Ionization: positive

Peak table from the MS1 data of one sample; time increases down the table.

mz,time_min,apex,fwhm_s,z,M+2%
143.965,13.17,6.0e1,22,-,-
243.890,13.17,3.6e1,11,-,-
100.012,13.18,1.6e1,5,-,-
142.993,13.18,1.4e1,3,-,-
141.987,13.19,3.3e1,11,-,-
223.990,13.19,1.5e1,4,-,-
102.511,13.21,8.1e0,9,-,-
140.998,13.22,2.8e1,6,-,-
100.964,13.22,1.0e1,4,-,-
111.522,13.23,5.5e1,51,-,-
115.967,13.23,3.4e1,16,-,-
141.962,13.23,3.8e1,15,-,-
125.969,13.23,1.1e1,4,-,-
143.963,13.24,4.9e1,4,-,-
184.990,13.27,5.3e1,11,-,-
142.990,13.27,1.3e1,4,-,-
526.438,13.27,1.3e1,7,-,-
167.992,13.27,8.1e0,7,-,-
117.962,13.28,1.3e1,5,-,-
337.281,13.28,6.2e1,30,-,-
223.989,13.28,1.6e1,4,-,-
182.975,13.31,3.2e1,5,-,-
145.959,13.31,2.8e1,9,-,-
417.255,13.32,1.5e1,5,-,-
165.991,13.33,2.0e1,8,-,-
100.016,13.33,1.9e1,10,-,-
101.510,13.34,1.3e1,13,-,-
142.994,13.34,1.9e1,4,-,-
128.955,13.34,1.3e1,6,-,-
114.017,13.34,1.0e1,14,-,-
112.973,13.34,8.3e0,4,-,-
241.890,13.35,2.7e1,8,-,-
115.968,13.36,4.4e1,20,-,-
417.245,13.36,1.2e1,3,-,-
270.099,13.36,1.1e1,3,-,-
337.284,13.37,4.8e1,3,-,-
137.972,13.37,1.0e1,4,-,-
340.370,13.38,3.2e1,6,-,-
102.093,13.38,8.1e0,3,-,-
394.361,13.38,8.1e0,4,-,-
223.998,13.39,2.3e1,5,-,-
100.012,13.39,2.2e1,9,-,-
491.266,13.39,1.2e1,3,-,-
156.998,13.39,8.1e0,3,-,-
182.970,13.39,3.0e1,4,-,-
447.263,13.39,2.7e1,4,-,-
145.960,13.39,2.2e1,6,-,-
143.961,13.40,5.1e1,8,-,-
141.966,13.40,5.0e1,6,-,-
505.260,13.40,2.2e1,5,-,-
195.996,13.41,9.8e0,5,-,-
184.991,13.43,4.8e1,3,-,-
141.001,13.43,3.3e1,6,-,-
165.995,13.43,1.9e1,5,-,-
138.984,13.43,1.7e1,4,-,-
465.270,13.44,4.8e1,7,-,-
141.990,13.45,3.8e1,7,-,-
144.990,13.45,1.3e1,6,-,-
101.010,13.45,1.0e1,9,-,-
183.974,13.46,8.1e0,4,-,-
337.280,13.47,3.6e1,4,-,-
145.957,13.47,2.7e1,3,-,-
113.964,13.47,2.5e1,3,-,-
128.954,13.47,1.3e1,4,-,-
112.519,13.48,3.5e1,26,-,-
878.645,13.48,9.1e0,3,-,-
158.965,13.49,2.3e1,7,-,-
114.015,13.49,9.1e0,4,-,-
483.279,13.50,2.4e1,7,-,-
241.893,13.50,2.1e1,5,-,-
417.254,13.50,1.8e1,13,-,-
290.612,13.50,1.4e1,4,-,-
447.264,13.51,4.5e1,7,-,-
182.975,13.51,3.2e1,11,-,-
142.993,13.51,2.1e1,6,-,-
284.919,13.51,2.0e1,3,-,-
184.991,13.53,5.1e1,3,-,-
505.262,13.53,2.5e1,7,-,-
537.201,13.53,1.3e1,7,-,-
465.276,13.54,5.4e1,14,-,-
313.918,13.54,1.3e1,4,-,-
145.960,13.55,2.9e1,5,-,-
578.211,13.55,8.1e0,4,-,-
482.429,13.56,1.1e1,4,-,-
186.982,13.56,3.0e1,4,-,-
466.286,13.56,1.3e1,5,-,-
302.989,13.57,2.2e1,5,-,-
165.995,13.58,2.0e1,9,-,-
101.008,13.58,1.1e1,4,-,-
140.998,13.59,4.3e1,16,-,-
539.204,13.59,4.1e1,9,-,-
270.102,13.59,2.1e1,6,-,-
142.993,13.59,1.6e1,4,-,-
114.015,13.59,1.2e1,4,-,-
140.959,13.59,1.0e1,3,-,-
526.447,13.59,9.1e0,5,-,-
540.199,13.59,8.1e0,3,-,-
101.075,13.60,1.7e1,8,-,-
101.971,13.61,1.0e1,5,-,-
110.021,13.62,2.9e1,44,-,-
448.271,13.62,1.2e1,3,-,-
137.970,13.62,1.1e1,3,-,-
483.289,13.63,2.1e1,4,-,-
291.626,13.63,8.1e0,5,-,-
286.909,13.64,9.2e0,5,-,-
223.993,13.67,1.8e1,8,-,-
184.992,13.67,5.9e1,5,-,-
186.984,13.67,3.1e1,4,-,-
117.961,13.67,1.7e1,4,-,-
146.987,13.67,9.1e0,5,-,-
245.887,13.68,1.8e1,8,-,-
304.995,13.68,8.1e0,6,-,-
110.020,13.69,2.6e1,5,-,-
243.891,13.70,4.4e1,12,-,-
142.994,13.70,2.0e1,10,-,-
156.995,13.70,1.4e1,6,-,-
138.983,13.70,1.1e1,6,-,-
158.972,13.72,2.5e1,5,-,-
284.925,13.72,1.8e1,6,-,-
270.101,13.72,2.1e1,5,-,-
158.966,13.73,2.4e1,6,-,-
100.015,13.73,2.4e1,12,-,-
443.343,13.73,2.2e1,4,-,-
165.994,13.73,1.7e1,11,-,-
182.198,13.74,9.1e0,8,-,-
145.958,13.75,2.7e1,5,-,-
774.602,13.75,1.0e1,5,-,-
112.520,13.76,4.1e1,30,-,-
839.594,13.76,1.3e1,2,-,-
835.620,13.76,9.1e0,6,-,-
337.279,13.77,2.1e1,5,-,-
141.986,13.78,4.5e1,7,-,-
539.211,13.78,2.7e1,4,-,-
117.962,13.78,1.6e1,7,-,-
466.275,13.78,1.2e1,3,-,-
584.491,13.78,8.8e0,5,-,-
576.551,13.78,8.1e0,5,-,-
178.991,13.78,8.1e0,6,-,-
447.265,13.79,3.5e1,8,-,-
100.964,13.79,9.1e0,4,-,-
223.989,13.80,1.7e1,3,-,-
270.105,13.81,1.8e1,5,-,-
422.395,13.81,1.1e1,4,-,-
658.535,13.81,9.1e0,5,-,-
878.643,13.82,8.1e0,6,-,-
115.968,13.83,3.1e1,25,-,-
154.971,13.83,1.5e1,16,-,-
184.990,13.84,6.1e1,10,-,-
111.523,13.85,6.2e1,58,-,-
378.353,13.85,1.0e1,5,-,-
483.280,13.86,1.7e1,6,-,-
128.951,13.86,9.1e0,4,-,-
140.997,13.87,4.0e1,13,-,-
468.393,13.87,1.1e1,6,-,-
114.016,13.87,9.6e0,4,-,-
505.280,13.88,2.8e1,6,-,-
156.992,13.88,1.0e1,7,-,-
243.897,13.89,5.0e1,6,-,-
101.507,13.89,1.1e1,4,-,-
540.451,13.89,9.1e0,4,-,-
182.203,13.90,8.1e0,5,-,-
223.992,13.91,2.6e1,5,-,-
113.966,13.91,2.1e1,6,-,-
101.072,13.91,1.9e1,5,-,-
270.099,13.91,1.6e1,6,-,-
141.991,13.92,4.6e1,8,-,-
447.262,13.92,3.9e1,6,-,-
225.000,13.92,8.1e0,5,-,-
839.603,13.93,9.1e0,4,-,-
482.436,13.93,8.1e0,5,-,-
465.275,13.94,4.7e1,16,-,-
101.009,13.94,1.6e1,3,-,-
540.198,13.94,1.2e1,3,-,-
639.139,13.94,1.0e1,5,-,-
554.472,13.94,8.2e0,5,-,-
145.959,13.95,3.0e1,18,-,-
429.318,13.95,1.4e1,5,-,-
114.020,13.95,1.3e1,8,-,-
539.201,13.96,3.4e1,7,-,-
443.339,13.96,1.2e1,4,-,-
182.973,13.97,3.1e1,7,-,-
100.016,13.99,2.1e1,6,-,-
408.374,14.00,1.2e1,6,-,-
125.971,14.00,8.6e0,6,-,-
537.210,14.01,9.1e0,5,-,-
223.998,14.02,2.5e1,6,-,-
658.517,14.02,1.0e1,9,-,-
101.968,14.02,8.1e0,6,-,-
243.894,14.03,4.8e1,4,-,-
606.625,14.03,1.1e1,5,-,-
101.012,14.04,1.2e1,3,-,-
115.969,14.05,3.6e1,6,-,-
539.207,14.05,3.0e1,5,-,-
101.075,14.05,2.2e1,10,-,-
506.269,14.05,8.1e0,4,-,-
834.647,14.05,8.1e0,11,-,-
100.015,14.05,2.2e1,16,-,-
137.968,14.05,1.2e1,3,-,-
751.531,14.05,9.1e0,5,-,-
112.521,14.06,3.9e1,9,-,-
834.617,14.06,1.0e1,6,-,-
438.384,14.06,8.1e0,4,-,-
284.919,14.07,2.0e1,5,-,-
337.282,14.07,1.2e1,4,-,-
526.447,14.07,9.1e0,4,-,-
302.979,14.08,2.1e1,3,-,-
790.595,14.08,1.9e1,8,-,-
421.367,14.08,8.1e0,4,-,-
243.888,14.10,5.7e1,16,-,-
241.888,14.10,2.4e1,9,-,-
141.986,14.11,5.1e1,8,-,-
157.001,14.11,1.6e1,5,-,-
128.957,14.11,9.1e0,8,-,-
618.613,14.11,8.1e0,6,-,-
352.330,14.12,1.3e1,7,-,-
125.969,14.12,9.1e0,7,-,-
137.967,14.13,1.1e1,3,-,-
391.817,14.13,8.1e0,3,-,-
184.991,14.14,6.3e1,2,-,-
141.000,14.15,3.9e1,4,-,-
115.966,14.16,2.9e1,5,-,-
142.993,14.16,2.2e1,20,-,-
422.397,14.16,1.4e1,5,-,-
243.892,14.16,5.5e1,6,-,-
114.019,14.16,1.4e1,6,-,-
590.577,14.16,1.3e1,5,-,-
702.555,14.16,1.1e1,6,-,-
115.970,14.17,3.1e1,16,-,-
113.965,14.17,1.7e1,13,-,-
165.997,14.18,1.7e1,4,-,-
114.015,14.18,1.0e1,6,-,-
223.998,14.19,2.5e1,8,-,-
156.994,14.19,1.0e1,8,-,-
646.631,14.21,9.1e0,7,-,-
285.921,14.21,9.1e0,6,-,-
686.556,14.22,8.1e0,6,-,-
145.958,14.22,3.4e1,3,-,-
142.990,14.22,2.3e1,4,-,-
137.967,14.22,1.3e1,4,-,-
524.520,14.24,8.5e0,5,-,-
102.128,14.24,8.1e0,5,-,-
284.919,14.25,2.3e1,4,-,-
452.432,14.25,1.4e1,6,-,-
466.430,14.27,2.6e1,5,-,-
504.469,14.27,1.0e1,6,-,-
540.553,14.27,8.7e0,4,-,-
541.194,14.27,8.4e0,4,-,-
380.336,14.27,8.1e0,4,-,-
243.893,14.27,6.4e1,3,-,-
634.645,14.27,1.3e1,5,-,-
101.510,14.28,1.5e1,14,-,-
538.526,14.28,9.1e0,5,-,-
186.983,14.29,4.5e1,9,-,-
182.969,14.29,3.5e1,6,-,-
241.893,14.30,2.4e1,4,-,-
604.599,14.30,9.1e0,4,-,-
478.441,14.33,1.1e1,3,-,-
140.997,14.33,4.5e1,4,-,-
223.992,14.33,2.5e1,5,-,-
114.019,14.33,1.6e1,4,-,-
465.270,14.34,5.5e1,6,-,-
113.018,14.34,3.7e1,52,-,-
532.503,14.36,1.0e1,4,-,-
447.262,14.37,6.1e1,4,-,-
443.345,14.37,1.5e1,7,-,-
505.267,14.37,1.3e1,3,-,-
490.442,14.37,1.2e1,4,-,-
243.890,14.38,6.0e1,6,-,-
574.539,14.38,1.0e1,5,-,-
111.521,14.38,4.9e1,4,-,-
101.968,14.38,1.0e1,6,-,-
422.392,14.39,1.9e1,5,-,-
165.991,14.39,1.9e1,6,-,-
539.199,14.40,2.5e1,3,-,-
608.623,14.40,1.5e1,4,-,-
157.000,14.40,9.1e0,6,-,-
715.197,14.40,8.1e0,5,-,-
141.000,14.41,4.5e1,12,-,-
452.405,14.41,1.6e1,4,-,-
101.507,14.41,1.3e1,9,-,-
481.454,14.41,1.0e1,4,-,-
186.989,14.42,2.9e1,5,-,-
102.132,14.42,1.0e1,8,-,-
528.426,14.42,8.3e0,5,-,-
245.886,14.43,2.5e1,6,-,-
144.995,14.43,1.8e1,5,-,-
674.649,14.43,1.0e1,4,-,-
502.453,14.43,9.1e0,5,-,-
367.207,14.43,1.3e1,3,-,-
247.877,14.43,8.1e0,4,-,-
635.650,14.43,8.1e0,5,-,-
117.959,14.44,1.2e1,4,-,-
518.478,14.44,1.1e1,3,-,-
610.656,14.44,1.1e1,3,-,-
100.961,14.44,1.0e1,2,-,-
141.002,14.45,4.5e1,3,-,-
442.465,14.45,1.1e1,4,-,-
590.575,14.45,1.1e1,3,-,-
429.336,14.45,1.1e1,3,-,-
182.971,14.46,3.8e1,11,-,-
182.202,14.46,9.1e0,4,-,-
101.074,14.47,2.9e1,24,-,-
520.504,14.47,1.1e1,7,-,-
524.535,14.47,1.0e1,4,-,-
185.989,14.48,8.1e0,4,-,-
466.268,14.49,2.0e1,3,-,-
313.918,14.49,1.2e1,4,-,-
100.013,14.49,2.4e1,5,-,-
244.893,14.49,1.5e1,6,-,-
336.310,14.49,8.1e0,9,-,-
538.537,14.50,1.3e1,4,-,-
100.957,14.50,1.0e1,6,-,-
140.997,14.51,4.8e1,4,-,-
223.992,14.51,2.9e1,14,-,-
101.974,14.52,1.2e1,6,-,-
620.613,14.52,9.1e0,4,-,-
102.125,14.52,8.1e0,4,-,-
186.988,14.53,2.8e1,4,-,-
524.526,14.53,9.1e0,4,1,-
146.984,14.53,9.1e0,7,-,-
578.583,14.54,2.0e1,7,-,-
448.260,14.54,1.9e1,9,-,-
606.617,14.54,1.8e1,5,-,-
468.459,14.54,1.5e1,4,-,-
608.627,14.54,1.3e1,4,-,-
632.629,14.54,1.3e1,5,-,-
498.493,14.54,1.2e1,3,-,-
114.021,14.54,9.1e0,5,-,-
147.961,14.54,8.1e0,8,-,-
256.915,14.55,1.6e1,6,-,-
114.018,14.55,1.1e1,9,-,-
312.276,14.55,8.1e0,5,-,-
241.893,14.56,2.1e1,7,-,-
113.964,14.56,1.1e1,4,-,-
145.960,14.57,3.2e1,24,-,-
495.478,14.57,1.2e1,4,-,-
509.502,14.57,1.0e1,3,-,-
466.451,14.58,1.7e1,8,-,-
101.013,14.58,1.6e1,6,-,-
648.640,14.58,1.4e1,5,-,-
156.997,14.58,1.1e1,6,-,-
271.102,14.59,1.2e1,6,-,-
688.683,14.59,1.0e1,7,-,-
286.917,14.60,1.3e1,8,-,-
182.193,14.60,1.0e1,5,-,-
522.523,14.60,1.3e1,2,-,-
566.580,14.61,2.2e1,7,-,-
505.265,14.61,2.2e1,9,-,-
101.512,14.61,1.2e1,3,-,-
518.475,14.61,1.1e1,9,-,-
519.469,14.61,9.1e0,3,-,-
540.214,14.61,9.1e0,6,-,-
533.501,14.61,8.1e0,6,-,-
311.266,14.62,2.6e1,6,-,-
144.985,14.62,1.8e1,7,-,-
526.435,14.62,1.5e1,5,-,-
452.423,14.62,1.3e1,7,-,-
672.645,14.62,9.4e0,4,-,-
579.570,14.63,1.1e1,5,-,-
113.969,14.63,9.1e0,4,-,-
448.273,14.64,2.3e1,4,-,-
470.476,14.64,9.7e0,3,-,-
492.469,14.65,1.8e1,5,-,-
562.538,14.65,1.1e1,4,-,-
534.505,14.65,2.0e1,7,-,-
635.641,14.65,1.2e1,5,-,-
313.275,14.66,3.2e1,4,-,-
142.993,14.66,1.9e1,9,-,-
623.630,14.66,1.3e1,4,-,-
125.973,14.66,1.2e1,6,-,-
185.993,14.66,1.0e1,3,-,-
622.641,14.67,2.4e1,11,-,-
596.616,14.67,1.7e1,6,-,-
539.189,14.68,2.4e1,5,-,-
165.993,14.68,2.1e1,8,-,-
542.480,14.68,1.2e1,5,-,-
530.472,14.68,1.1e1,5,-,-
591.598,14.68,1.0e1,4,-,-
541.211,14.69,2.4e1,10,-,-
546.513,14.69,2.1e1,11,-,-
422.385,14.69,1.4e1,7,-,-
101.012,14.69,1.4e1,9,-,-
140.995,14.70,4.3e1,5,-,-
284.921,14.70,3.1e1,8,-,-
141.961,14.70,2.6e1,9,-,-
505.450,14.70,1.2e1,4,-,-
927.264,14.70,1.0e1,5,-,-
550.544,14.71,1.9e1,6,-,-
568.586,14.71,1.5e1,5,-,-
536.519,14.71,2.4e1,3,-,-
578.585,14.71,2.3e1,6,-,-
632.636,14.71,1.5e1,5,-,-
512.521,14.71,1.4e1,4,-,-
182.967,14.72,3.7e1,13,-,-
247.889,14.72,1.3e1,7,-,-
483.281,14.72,1.2e1,7,-,-
539.539,14.72,1.0e1,3,-,-
443.331,14.72,8.1e0,5,-,-
532.489,14.73,2.0e1,10,-,-
576.566,14.73,1.6e1,4,-,-
